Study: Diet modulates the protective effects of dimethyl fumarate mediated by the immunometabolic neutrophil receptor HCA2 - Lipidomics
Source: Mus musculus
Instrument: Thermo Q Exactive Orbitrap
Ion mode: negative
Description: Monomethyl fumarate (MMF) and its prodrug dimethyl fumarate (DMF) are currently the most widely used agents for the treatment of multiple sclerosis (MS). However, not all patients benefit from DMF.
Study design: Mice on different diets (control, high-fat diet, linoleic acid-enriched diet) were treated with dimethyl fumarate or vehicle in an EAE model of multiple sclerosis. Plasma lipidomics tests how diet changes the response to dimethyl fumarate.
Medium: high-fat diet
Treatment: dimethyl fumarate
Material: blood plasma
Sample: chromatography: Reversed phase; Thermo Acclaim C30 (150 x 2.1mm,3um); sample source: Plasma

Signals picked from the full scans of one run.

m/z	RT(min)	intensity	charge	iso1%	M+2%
1674.047	4.09	1.4e5	-	-	-
1822.056	4.09	1.1e5	-	-	-
1191.647	4.09	9.9e4	-	-	-
548.297	4.14	7.2e5	1	29	-
537.416	4.14	6.5e5	-	-	-
1139.649	4.14	3.7e5	-	-	-
1072.663	4.14	3.1e5	-	-	-
1208.641	4.14	1.7e5	-	-	-
772.325	4.18	8.1e5	-	-	-
840.313	4.18	5.2e5	1	31	13
293.176	4.18	4.0e5	-	-	-
361.163	4.18	3.9e5	1	32	-
908.301	4.18	3.4e5	-	-	-
581.456	4.18	3.0e5	-	-	-
315.042	4.18	2.7e5	-	-	-
517.391	4.18	2.0e5	-	-	-
616.285	4.18	1.9e5	-	-	-
684.273	4.18	1.7e5	-	-	-
481.332	4.18	1.6e5	-	-	-
1142.535	4.18	1.6e5	-	-	-
1074.548	4.18	1.5e5	-	-	-
1006.560	4.18	1.5e5	-	-	-
348.224	4.18	1.4e5	-	-	-
752.261	4.18	1.3e5	-	-	-
459.296	4.18	1.2e5	-	-	-
1003.336	4.18	1.1e5	-	-	-
1025.316	4.18	1.1e5	-	-	-
717.430	4.18	1.0e5	-	-	-
1093.305	4.18	8.5e4	-	-	-
830.284	4.18	7.1e4	-	-	-
401.343	4.18	7.0e4	-	-	-
414.338	4.18	6.2e4	-	-	-
774.332	4.18	6.0e4	-	-	-
541.336	4.18	5.5e4	-	-	-
378.242	4.18	4.9e4	-	-	-
609.474	4.18	4.5e4	-	-	-
410.315	4.18	4.5e4	-	-	-
563.433	4.18	4.3e4	-	-	-
825.110	4.21	5.7e5	1	51	27
364.211	4.21	1.4e5	-	-	-
